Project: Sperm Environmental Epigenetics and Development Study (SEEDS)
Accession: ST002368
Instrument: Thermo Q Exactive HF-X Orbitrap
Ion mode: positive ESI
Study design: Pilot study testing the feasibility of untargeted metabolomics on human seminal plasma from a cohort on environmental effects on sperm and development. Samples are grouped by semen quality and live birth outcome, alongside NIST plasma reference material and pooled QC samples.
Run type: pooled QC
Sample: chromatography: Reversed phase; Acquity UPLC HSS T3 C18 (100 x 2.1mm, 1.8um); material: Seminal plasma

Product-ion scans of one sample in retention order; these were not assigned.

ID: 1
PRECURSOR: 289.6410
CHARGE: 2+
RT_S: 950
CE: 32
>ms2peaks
57.0701[17%]
69.0698[12%]
71.0856[13%]
81.0696[10%]
83.0852[9%]
86.0965[28%]
88.0757[24%]
95.0853[12%]
104.1071[30%]
106.0866[46%]
107.0897[18%]
124.9996[17%]
181.0255[11%]
184.0736[41%]
189.0054[10%]
232.1074[11%]
240.0995[100%]
241.1044[13%]
256.0252[20%]
271.2851[14%]
314.0301[26%]
340.1811[9%]

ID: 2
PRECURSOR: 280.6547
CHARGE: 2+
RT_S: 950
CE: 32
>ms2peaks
56.9649[6%]
86.0958[11%]
95.0853[9%]
104.1073[27%]
112.9914[16%]
120.5195[10%]
129.5243[25%]
138.5295[6%]
148.5322[86%]
149.0313[7%]
157.5376[76%]
158.0389[5%]
164.5445[14%]
184.0735[30%]
208.8848[7%]
240.0996[18%]
243.6354[6%]
271.6490[19%]
280.6548[100%]
299.0595[8%]
321.2097[13%]
339.2179[10%]

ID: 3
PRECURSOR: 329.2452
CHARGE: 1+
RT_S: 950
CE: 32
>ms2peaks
56.0117[3%]
72.9383[5%]
74.0609[3%]
80.9482[10%]
82.9455[4%]
97.1028[3%]
98.9843[100%]
144.9948[4%]
148.9075[3%]
174.9929[17%]
176.9904[10%]
208.8865[4%]
217.0370[6%]
300.9465[4%]
329.2489[97%]

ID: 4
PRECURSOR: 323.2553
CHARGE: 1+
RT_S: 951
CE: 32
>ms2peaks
72.9374[30%]
80.9480[10%]
84.9375[19%]
102.9478[13%]
190.8732[43%]
191.8788[19%]
206.8671[24%]
207.8754[11%]
208.8839[100%]
209.8866[15%]
218.8669[32%]
219.8724[9%]
220.8845[20%]
224.8786[17%]
226.8943[8%]
236.8778[9%]
248.8715[9%]
252.8741[11%]
290.9262[16%]
308.9355[72%]
309.9353[11%]
323.2513[64%]

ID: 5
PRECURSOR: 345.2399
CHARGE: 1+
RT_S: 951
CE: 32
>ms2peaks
80.9470[9%]
83.9300[8%]
88.0748[8%]
106.0866[10%]
145.9674[8%]
202.8745[39%]
203.8766[10%]
218.8681[18%]
220.8840[25%]
260.9335[11%]
278.9437[51%]
284.9346[8%]
290.9604[15%]
296.9527[100%]
297.9537[14%]
298.9486[9%]
302.9427[12%]
308.9735[13%]
310.9677[12%]
314.9637[42%]
316.9613[16%]
345.2408[52%]

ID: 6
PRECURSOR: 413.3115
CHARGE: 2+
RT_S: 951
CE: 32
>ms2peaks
91.0542[18%]
162.9475[8%]
171.0037[21%]
180.9566[13%]
184.0726[12%]
189.0154[25%]
205.5876[6%]
215.9110[9%]
224.9091[7%]
301.1414[100%]
302.7628[8%]
404.3008[35%]

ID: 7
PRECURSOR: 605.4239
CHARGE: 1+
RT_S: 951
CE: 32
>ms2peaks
57.0308[7%]
80.9476[9%]
104.1066[18%]
174.0133[6%]
196.8173[6%]
203.0208[7%]
233.2371[7%]
605.4209[100%]

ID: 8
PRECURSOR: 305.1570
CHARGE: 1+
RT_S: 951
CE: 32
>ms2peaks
51.9402[7%]
67.9352[12%]
68.9427[2%]
84.9378[3%]
102.9476[2%]
201.8647[14%]
202.8731[31%]
203.8804[11%]
216.8888[4%]
217.8583[4%]
218.8682[39%]
219.8754[15%]
220.8842[50%]
221.8856[5%]
230.8664[5%]
234.8995[8%]
242.9068[7%]
259.2439[2%]
276.8546[4%]
290.9630[13%]
291.9649[2%]
305.1576[100%]

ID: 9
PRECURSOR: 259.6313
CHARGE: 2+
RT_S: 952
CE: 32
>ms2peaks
136.9317[29%]
154.9413[27%]
168.9259[13%]
185.0311[13%]
185.9281[18%]
192.9560[18%]
197.0318[12%]
203.9385[16%]
210.9677[30%]
212.9464[14%]
213.9583[24%]
215.0404[91%]
218.8711[14%]
219.8753[24%]
227.0490[12%]
231.9713[16%]
245.0507[100%]
246.0514[13%]
321.2103[20%]
457.2025[46%]
475.2129[94%]
476.2183[19%]

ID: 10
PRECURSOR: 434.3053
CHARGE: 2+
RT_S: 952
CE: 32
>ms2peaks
79.0539[3%]
81.0701[3%]
83.0857[3%]
86.0967[9%]
93.0702[4%]
104.1072[5%]
109.1005[2%]
125.0008[3%]
184.0736[51%]
196.9307[3%]
237.9936[3%]
255.0064[11%]
256.0031[36%]
264.2683[30%]
265.2725[4%]
418.3300[2%]
424.8017[25%]
425.3005[100%]
425.8016[37%]
434.3093[26%]
445.3026[3%]
666.5284[3%]

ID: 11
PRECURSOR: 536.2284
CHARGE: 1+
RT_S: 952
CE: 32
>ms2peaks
167.0377[5%]
181.0534[7%]
185.9464[8%]
195.0681[6%]
210.9318[4%]
213.9409[32%]
215.9566[49%]
228.9406[27%]
252.9796[3%]
253.9736[5%]
269.9664[8%]
271.9829[100%]
293.1768[4%]
293.9823[6%]
294.9875[6%]
306.9893[6%]
321.0019[9%]
335.0186[8%]
363.0525[5%]
377.0667[6%]
475.0276[3%]
475.1758[50%]

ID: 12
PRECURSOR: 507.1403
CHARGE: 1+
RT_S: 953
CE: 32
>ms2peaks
80.9474[7%]
86.0964[13%]
104.1061[7%]
123.0239[100%]
124.9985[5%]
136.9323[6%]
339.2899[9%]
411.1027[13%]
475.2047[8%]
507.1354[49%]

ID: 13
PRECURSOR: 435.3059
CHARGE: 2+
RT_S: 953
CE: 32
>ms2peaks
69.0698[2%]
86.0965[12%]
93.0700[2%]
104.1069[2%]
125.0007[5%]
153.0210[2%]
167.0374[3%]
181.0520[3%]
184.0735[100%]
185.0780[4%]
195.0681[3%]
237.9929[2%]
256.0027[10%]
257.0045[2%]
264.2683[25%]
265.2707[5%]
274.0018[2%]
425.8021[28%]
426.3030[14%]
426.8007[12%]
668.5267[4%]
669.5330[2%]

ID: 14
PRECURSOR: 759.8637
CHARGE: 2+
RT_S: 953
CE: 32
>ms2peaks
184.0732[13%]
291.8058[7%]
331.7999[4%]
397.9036[5%]
405.8742[11%]
423.8844[5%]
435.9199[10%]
437.9165[5%]
439.9154[24%]
440.9182[5%]
453.9289[11%]
538.8717[6%]
584.9031[6%]
596.8964[17%]
597.9017[8%]
598.8911[100%]
599.8915[30%]
600.8910[7%]
612.8956[6%]
757.8642[18%]
918.8521[4%]
920.8367[10%]

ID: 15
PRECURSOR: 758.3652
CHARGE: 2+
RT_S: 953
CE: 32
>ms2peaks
184.0733[58%]
291.8046[8%]
307.8014[7%]
405.8734[12%]
435.9218[14%]
437.9209[12%]
439.9156[28%]
453.9307[13%]
538.8729[6%]
584.9052[8%]
594.9026[7%]
596.8967[52%]
597.8957[13%]
598.8911[100%]
599.8925[38%]
600.8882[12%]
612.8958[9%]
613.8952[7%]
755.8671[11%]
916.8456[14%]
917.8420[21%]
918.8382[14%]

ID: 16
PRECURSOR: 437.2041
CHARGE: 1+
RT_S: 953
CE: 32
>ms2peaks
60.0808[1%]
69.0694[1%]
82.0647[1%]
86.0964[4%]
93.0688[1%]
104.1063[1%]
124.9378[5%]
125.0002[2%]
180.9636[1%]
183.0481[1%]
184.0736[25%]
185.0782[2%]
186.0770[1%]
256.0027[1%]
259.0016[1%]
264.2677[5%]
265.2703[2%]
412.2903[2%]
412.7988[1%]
427.3006[2%]
427.8033[1%]
437.2047[100%]

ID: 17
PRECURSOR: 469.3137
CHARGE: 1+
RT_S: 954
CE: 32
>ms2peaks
52.1425[3%]
52.1488[1%]
216.9855[1%]
231.0015[1%]
469.3138[100%]

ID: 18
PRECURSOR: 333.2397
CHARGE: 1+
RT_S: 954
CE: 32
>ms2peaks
122.8390[5%]
202.8735[17%]
218.8676[42%]
220.8857[16%]
275.0060[7%]
277.1019[8%]
333.2419[100%]

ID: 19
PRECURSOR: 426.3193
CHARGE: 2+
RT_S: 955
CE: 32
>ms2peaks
81.0700[2%]
86.0964[8%]
93.0700[2%]
104.1074[2%]
129.5252[4%]
136.9308[2%]
162.9468[10%]
180.9571[14%]
184.0737[11%]
198.9676[8%]
234.6334[2%]
240.0304[7%]
243.6378[3%]
256.0056[2%]
264.2688[19%]
265.2726[3%]
294.1982[2%]
307.2068[2%]
366.2015[2%]
417.3140[22%]
417.8157[11%]
426.3180[100%]

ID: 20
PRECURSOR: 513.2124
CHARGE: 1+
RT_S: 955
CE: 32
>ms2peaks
80.9480[7%]
104.1074[8%]
113.9605[4%]
172.9140[6%]
210.9313[14%]
228.9408[100%]
242.9567[13%]
246.9510[7%]
252.9787[11%]
266.9956[6%]
280.9744[6%]
284.9702[16%]
294.9875[50%]
302.8054[11%]
309.0029[19%]
467.1690[15%]
481.1940[8%]

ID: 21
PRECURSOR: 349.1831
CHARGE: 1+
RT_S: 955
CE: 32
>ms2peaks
116.9844[3%]
139.0147[3%]
145.0156[3%]
158.9947[5%]
170.9970[2%]
173.0110[7%]
174.9898[6%]
177.0052[4%]
181.0510[2%]
185.0093[3%]
189.0049[6%]
195.0681[2%]
200.8780[3%]
216.8724[3%]
218.8913[2%]
272.9827[10%]
285.1364[4%]
302.9466[4%]
303.1466[14%]
320.9529[4%]
321.1570[9%]
349.1818[100%]

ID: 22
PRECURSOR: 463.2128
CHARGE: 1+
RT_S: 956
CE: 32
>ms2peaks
136.9314[35%]
154.9422[27%]
172.9531[7%]
178.9100[3%]
192.9566[14%]
210.9677[24%]
228.9793[8%]
313.2002[3%]
431.1841[21%]
446.1495[3%]
449.1970[100%]

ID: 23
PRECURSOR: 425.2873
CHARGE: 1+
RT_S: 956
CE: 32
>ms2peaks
155.0110[1%]
184.0758[1%]
256.0014[2%]
264.2715[1%]
281.1348[1%]
365.1946[2%]
425.2907[100%]

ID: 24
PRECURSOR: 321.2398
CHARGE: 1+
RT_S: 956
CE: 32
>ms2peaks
144.9943[32%]
177.0032[26%]
192.9987[39%]
204.8731[65%]
205.8786[30%]
206.8875[38%]
218.8790[35%]
220.8699[69%]
221.8773[30%]
222.8831[88%]
289.1818[47%]
306.9408[100%]
307.1346[23%]

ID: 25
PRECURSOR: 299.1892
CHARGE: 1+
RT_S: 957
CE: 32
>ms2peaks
56.9649[3%]
199.8883[1%]
200.8971[1%]
216.8918[2%]
254.8645[1%]
267.1633[27%]
270.8221[1%]
285.1736[100%]
299.1905[14%]

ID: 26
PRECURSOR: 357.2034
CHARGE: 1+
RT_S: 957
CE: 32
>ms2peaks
100.1129[5%]
166.0937[3%]
202.8740[14%]
218.8690[6%]
220.8865[9%]
242.0625[3%]
245.0796[4%]
278.9429[6%]
283.2649[6%]
290.9624[11%]
296.9545[11%]
302.7841[3%]
308.9734[9%]
314.9650[7%]
346.9175[4%]
357.2073[100%]

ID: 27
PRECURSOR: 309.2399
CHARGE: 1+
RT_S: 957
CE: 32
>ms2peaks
72.9372[44%]
80.9477[15%]
84.9382[15%]
111.1179[13%]
131.9519[12%]
190.8738[43%]
191.8815[23%]
206.8700[32%]
207.8765[18%]
208.8843[100%]
209.8887[12%]
218.8682[14%]
222.8959[12%]
224.8800[29%]
226.8918[14%]
228.9412[22%]
236.8776[24%]
248.8850[11%]
260.9265[10%]
262.8962[39%]
264.9122[13%]
294.9572[45%]

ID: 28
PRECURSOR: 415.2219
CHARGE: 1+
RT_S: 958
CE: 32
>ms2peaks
176.9924[17%]
415.2217[100%]

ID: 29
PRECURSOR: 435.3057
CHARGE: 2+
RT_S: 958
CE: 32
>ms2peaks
69.0696[2%]
81.0699[2%]
86.0965[12%]
93.0695[2%]
104.1068[3%]
125.0002[5%]
153.0205[2%]
167.0365[2%]
181.0525[3%]
184.0735[100%]
185.0779[4%]
195.0689[3%]
256.0020[10%]
257.0043[2%]
258.0032[2%]
259.0020[3%]
264.2684[27%]
265.2717[5%]
425.8017[31%]
426.3024[14%]
426.8003[12%]
668.5246[3%]

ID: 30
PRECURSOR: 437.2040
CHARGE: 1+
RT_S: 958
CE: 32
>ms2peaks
60.0807[1%]
69.0700[1%]
82.0648[1%]
86.0963[4%]
104.1059[1%]
124.9378[5%]
124.9999[2%]
180.9638[1%]
183.0480[1%]
184.0735[25%]
185.0772[3%]
186.0795[1%]
256.0016[1%]
259.0012[1%]
260.0017[1%]
264.2689[6%]
265.2707[2%]
274.9897[1%]
412.2935[2%]
427.3020[3%]
427.8026[2%]
437.2045[100%]

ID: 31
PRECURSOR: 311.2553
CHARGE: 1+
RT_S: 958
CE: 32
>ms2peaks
73.0472[1%]
91.0576[1%]
95.0857[2%]
107.0534[1%]
176.9892[1%]
225.0462[3%]
311.2523[100%]

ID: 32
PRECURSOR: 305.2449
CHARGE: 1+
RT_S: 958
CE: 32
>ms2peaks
51.9403[12%]
67.9350[18%]
84.9381[5%]
102.9475[4%]
184.8626[5%]
201.8656[22%]
202.8735[51%]
203.8789[19%]
216.8898[10%]
217.8592[4%]
218.8681[63%]
219.8737[26%]
220.8839[81%]
221.8835[11%]
230.8690[8%]
232.8852[4%]
234.8985[15%]
242.9063[9%]
272.9497[4%]
276.8517[5%]
290.9625[24%]
305.2477[100%]

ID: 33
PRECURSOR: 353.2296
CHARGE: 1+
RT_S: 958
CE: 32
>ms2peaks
80.9483[30%]
82.0025[46%]
151.0731[35%]
195.0993[100%]
204.8718[46%]
220.8706[48%]
222.8806[59%]
266.9829[63%]
274.9782[39%]
306.9420[84%]
310.3366[28%]
324.9518[72%]

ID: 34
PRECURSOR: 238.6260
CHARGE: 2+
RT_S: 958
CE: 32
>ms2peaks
57.0702[13%]
59.7870[12%]
59.7928[12%]
71.0854[11%]
73.0464[11%]
89.0595[27%]
95.0859[23%]
99.0797[13%]
133.0851[15%]
136.9314[41%]
149.0598[18%]
154.9411[35%]
172.9537[17%]
180.9607[13%]
224.0639[55%]
224.9567[20%]
225.0428[49%]
227.0223[13%]
241.0388[25%]
415.1966[30%]
433.2045[100%]
434.2102[18%]

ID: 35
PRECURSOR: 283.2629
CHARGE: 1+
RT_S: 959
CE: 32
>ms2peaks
57.0699[47%]
67.0538[36%]
69.0698[61%]
71.0489[55%]
71.0855[50%]
81.0696[96%]
83.0850[69%]
85.1015[33%]
89.0593[42%]
93.0695[32%]
95.0853[100%]
97.1003[51%]
107.0851[28%]
109.1003[74%]
121.1004[34%]
123.1168[30%]
125.0958[28%]
135.1165[53%]
149.1318[40%]
247.2435[43%]
251.1790[39%]
265.2525[85%]

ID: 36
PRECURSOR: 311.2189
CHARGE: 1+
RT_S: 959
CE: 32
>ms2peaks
57.0698[82%]
81.0702[55%]
95.0855[64%]
97.1007[49%]
159.1248[48%]
215.9519[51%]
218.8695[52%]
225.0435[100%]
279.2320[50%]

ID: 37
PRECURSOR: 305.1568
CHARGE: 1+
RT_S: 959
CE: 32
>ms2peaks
51.9404[6%]
67.9351[9%]
84.9376[4%]
99.0799[2%]
102.9480[3%]
184.8634[2%]
201.8653[12%]
202.8732[29%]
203.8794[10%]
216.8907[5%]
217.8603[3%]
218.8681[37%]
219.8741[13%]
220.8838[45%]
221.8836[4%]
230.8676[4%]
234.8976[7%]
242.9021[5%]
272.9548[2%]
276.8521[2%]
290.9633[10%]
305.1577[100%]

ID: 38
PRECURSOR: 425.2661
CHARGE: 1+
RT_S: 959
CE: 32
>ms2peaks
86.0965[26%]
104.1056[11%]
122.0388[12%]
123.9936[12%]
155.0093[13%]
184.0742[62%]
196.9301[22%]
255.0071[17%]
256.0038[75%]
264.2682[63%]
281.1327[37%]
302.7947[15%]
365.1945[100%]
393.1480[16%]

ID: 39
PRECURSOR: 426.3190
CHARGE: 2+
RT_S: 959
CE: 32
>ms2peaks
86.0963[9%]
104.1072[3%]
120.5187[2%]
129.5250[5%]
136.9309[2%]
162.9466[10%]
180.9572[13%]
184.0730[15%]
198.9682[7%]
234.6312[3%]
240.0304[7%]
243.6357[4%]
256.0054[3%]
258.0433[2%]
264.2686[19%]
265.2753[2%]
307.2081[2%]
417.3141[25%]
417.8162[10%]
426.3211[100%]
528.3107[2%]
650.5584[3%]

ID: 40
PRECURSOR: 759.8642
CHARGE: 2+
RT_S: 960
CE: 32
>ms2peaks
184.0736[18%]
291.8057[6%]
307.8002[5%]
397.9036[5%]
405.8727[10%]
435.9240[10%]
437.9223[6%]
439.9154[26%]
440.9224[5%]
453.9294[10%]
538.8667[6%]
556.8758[5%]
584.9004[8%]
596.8975[16%]
597.9059[9%]
598.8907[100%]
599.8931[31%]
600.8940[7%]
612.8978[5%]
757.8643[19%]
918.8442[5%]
920.8356[11%]

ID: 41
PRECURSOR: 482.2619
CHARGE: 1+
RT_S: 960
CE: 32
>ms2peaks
62.9818[5%]
104.1068[4%]
124.9375[18%]
167.9797[60%]
168.0112[3%]
182.9800[3%]
185.9917[3%]
226.0216[2%]
228.9411[7%]
229.9375[2%]
230.9362[2%]
303.8082[2%]
419.8567[5%]
421.0782[4%]
421.2089[100%]
422.2136[4%]
439.2232[4%]
449.9111[2%]
450.1728[3%]
453.8883[4%]
467.9116[3%]
482.2614[80%]

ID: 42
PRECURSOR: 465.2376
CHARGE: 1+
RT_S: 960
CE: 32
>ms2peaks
64.9289[2%]
123.1404[1%]
136.9326[2%]
176.9927[18%]
433.2004[4%]
451.1953[3%]
465.2350[100%]

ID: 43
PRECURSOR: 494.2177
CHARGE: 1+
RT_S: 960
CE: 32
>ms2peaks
184.0737[34%]
213.9401[38%]
226.9425[29%]
228.9399[100%]
250.9642[25%]
254.9352[34%]
255.9380[17%]
269.9671[19%]
312.0149[18%]
353.3036[49%]
434.1790[21%]
437.1967[20%]

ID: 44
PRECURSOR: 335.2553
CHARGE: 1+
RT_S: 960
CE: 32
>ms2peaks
80.9486[6%]
91.0544[6%]
149.0246[8%]
160.1604[4%]
216.8722[8%]
245.0352[4%]
303.1415[15%]
303.2216[5%]
306.9774[5%]
320.9307[4%]
335.2547[100%]

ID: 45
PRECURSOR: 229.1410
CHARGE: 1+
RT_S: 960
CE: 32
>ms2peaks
81.0700[39%]
136.9550[93%]
147.0837[29%]
154.9653[37%]
157.8699[25%]
166.9464[28%]
168.9240[30%]
182.9391[43%]
185.0297[51%]
196.9565[100%]
197.0824[45%]
200.9517[49%]
214.9692[56%]
215.0397[73%]
218.8679[69%]

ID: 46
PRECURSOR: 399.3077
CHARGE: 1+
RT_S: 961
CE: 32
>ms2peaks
80.9485[3%]
127.0399[2%]
161.0302[5%]
246.2267[2%]
399.3125[100%]

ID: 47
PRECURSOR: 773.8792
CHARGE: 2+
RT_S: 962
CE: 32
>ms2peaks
184.0739[52%]
291.8032[9%]
397.9068[12%]
405.8759[16%]
435.9206[9%]
437.9185[10%]
439.9159[53%]
440.9183[12%]
453.9175[13%]
584.9130[24%]
594.8964[11%]
596.9001[20%]
598.8904[100%]
599.8950[32%]
612.8924[15%]
743.8719[15%]
757.8719[41%]
758.8641[19%]
771.8502[11%]
916.8328[30%]
917.8174[16%]
1075.7850[9%]

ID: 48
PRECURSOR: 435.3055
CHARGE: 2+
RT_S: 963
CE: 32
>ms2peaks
86.0964[12%]
136.9542[12%]
150.9689[6%]
152.9855[25%]
168.9805[22%]
175.0066[8%]
184.0735[91%]
195.9780[19%]
196.9756[100%]
211.0798[10%]
235.0298[10%]
249.0429[9%]
256.0019[9%]
264.2682[25%]
313.2736[11%]
315.1653[8%]
333.1790[9%]
389.2015[42%]
425.8024[31%]
426.3022[14%]
426.7998[13%]
435.3087[10%]

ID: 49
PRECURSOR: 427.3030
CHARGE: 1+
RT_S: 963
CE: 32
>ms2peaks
86.0966[1%]
162.9492[1%]
180.9589[1%]
184.0732[1%]
188.9445[4%]
189.0173[1%]
264.2701[1%]
265.2751[1%]
301.1399[2%]
315.1233[1%]
417.8140[1%]
427.3061[100%]

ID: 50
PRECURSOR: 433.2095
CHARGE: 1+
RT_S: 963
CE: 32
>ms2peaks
116.9483[5%]
134.9588[15%]
148.9741[9%]
150.9900[28%]
158.9951[6%]
166.9851[36%]
170.9950[4%]
173.0109[8%]
174.9901[7%]
181.0520[5%]
189.0050[6%]
194.9799[100%]
203.0215[4%]
204.9996[4%]
209.0836[11%]
233.0338[11%]
247.0476[9%]
313.1683[6%]
313.2736[12%]
331.1803[6%]
387.2037[22%]
433.2033[7%]

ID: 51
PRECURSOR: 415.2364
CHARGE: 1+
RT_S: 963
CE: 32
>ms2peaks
56.9651[2%]
112.9906[3%]
131.0020[4%]
149.0117[2%]
176.9919[15%]
295.1942[54%]
313.2048[100%]
314.2069[1%]
327.2224[7%]
331.2152[12%]
339.2191[1%]
369.2315[17%]
397.2195[1%]

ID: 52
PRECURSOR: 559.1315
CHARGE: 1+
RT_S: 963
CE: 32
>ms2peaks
80.9478[3%]
302.7801[4%]
339.4106[2%]
559.1313[100%]

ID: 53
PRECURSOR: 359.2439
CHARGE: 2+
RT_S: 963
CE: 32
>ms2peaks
57.0701[56%]
67.0543[13%]
71.0856[48%]
81.0699[24%]
83.0854[20%]
85.1012[31%]
95.0855[43%]
109.1012[24%]
166.9847[14%]
208.9953[38%]
239.2366[22%]
240.1292[73%]
240.6302[19%]
241.0215[100%]
242.0207[17%]
359.2469[16%]
387.2036[14%]
404.2171[12%]
405.2141[49%]
406.2140[22%]
461.2405[18%]
479.2520[13%]

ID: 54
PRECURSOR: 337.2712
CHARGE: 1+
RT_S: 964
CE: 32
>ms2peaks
81.0519[29%]
99.0630[100%]
201.8654[14%]
202.8733[51%]
218.8680[63%]
220.8822[23%]
230.8732[13%]
272.9520[19%]
290.9628[33%]
308.9746[12%]

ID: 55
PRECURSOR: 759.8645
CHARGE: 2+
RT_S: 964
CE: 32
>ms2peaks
184.0732[20%]
291.8065[6%]
307.7999[5%]
377.8752[4%]
397.9012[5%]
405.8747[10%]
423.8831[5%]
435.9203[10%]
437.9180[5%]
439.9154[27%]
440.9178[5%]
453.9291[11%]
538.8684[5%]
584.9037[8%]
596.8966[17%]
597.9033[9%]
598.8907[100%]
599.8914[30%]
600.8892[7%]
612.8969[5%]
757.8629[20%]
920.8408[11%]

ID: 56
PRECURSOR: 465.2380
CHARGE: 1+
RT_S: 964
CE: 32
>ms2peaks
116.9485[1%]
134.9591[3%]
148.9743[2%]
150.9901[5%]
158.9951[1%]
166.9849[6%]
173.0123[2%]
174.9901[2%]
176.9921[18%]
189.0055[1%]
194.9417[2%]
194.9801[24%]
203.8165[1%]
209.0848[2%]
233.0328[2%]
247.0469[3%]
313.2725[4%]
314.2704[1%]
387.2051[10%]
433.2122[9%]
449.8948[1%]
465.2351[100%]

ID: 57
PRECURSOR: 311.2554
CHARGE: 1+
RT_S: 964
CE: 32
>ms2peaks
72.9368[30%]
95.0858[20%]
97.1006[28%]
130.9795[18%]
165.1627[20%]
218.8702[22%]
225.0443[55%]
227.0248[24%]
254.8766[20%]
296.9226[21%]
307.1374[53%]
309.1524[100%]

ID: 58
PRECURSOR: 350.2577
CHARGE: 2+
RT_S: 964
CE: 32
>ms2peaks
57.0703[8%]
71.0857[6%]
85.1017[7%]
103.0241[4%]
112.0281[100%]
112.5289[4%]
131.0024[17%]
149.0133[4%]
202.8732[27%]
218.8685[19%]
220.8838[11%]
223.0483[23%]
231.1434[75%]
231.1944[6%]
231.6427[13%]
274.9812[7%]
286.9301[7%]
295.1937[8%]
304.9419[33%]
313.2041[11%]
322.9557[32%]
387.2407[11%]

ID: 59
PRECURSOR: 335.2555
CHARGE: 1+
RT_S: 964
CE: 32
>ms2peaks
80.9482[1%]
91.0544[1%]
200.8804[1%]
225.7623[1%]
288.9635[1%]
302.7753[1%]
303.1416[2%]
303.2256[1%]
306.9783[1%]
335.2558[100%]

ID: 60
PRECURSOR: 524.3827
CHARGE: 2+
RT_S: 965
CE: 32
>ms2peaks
80.9476[5%]
86.0964[9%]
95.0857[6%]
104.1071[61%]
125.0008[4%]
184.0735[100%]
184.1089[9%]
190.6453[4%]
203.8803[5%]
240.1292[12%]
241.0227[6%]
293.5349[4%]
359.2439[14%]
495.9026[9%]
496.8983[5%]
506.3660[8%]
1002.0942[4%]

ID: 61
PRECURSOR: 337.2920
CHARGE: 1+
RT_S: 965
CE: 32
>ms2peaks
67.9353[21%]
81.0520[20%]
95.0858[10%]
99.0627[82%]
201.8656[22%]
202.8729[62%]
203.8777[21%]
208.8842[15%]
216.8907[14%]
218.8680[100%]
219.8729[20%]
220.8843[79%]
234.8992[18%]
242.9065[15%]
258.8648[20%]
263.2552[17%]
272.9500[14%]
290.9663[49%]
305.2472[11%]
308.9039[21%]
308.9782[54%]
309.9724[11%]

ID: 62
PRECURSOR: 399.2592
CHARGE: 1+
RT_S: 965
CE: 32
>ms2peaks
133.0352[10%]
161.0296[100%]
217.0090[4%]
390.9753[3%]

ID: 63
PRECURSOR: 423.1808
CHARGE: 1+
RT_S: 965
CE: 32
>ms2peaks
71.0865[2%]
80.9481[4%]
102.0901[3%]
148.9771[3%]
166.9850[7%]
184.0743[3%]
184.9505[100%]
184.9798[2%]
340.3571[4%]
391.2012[4%]
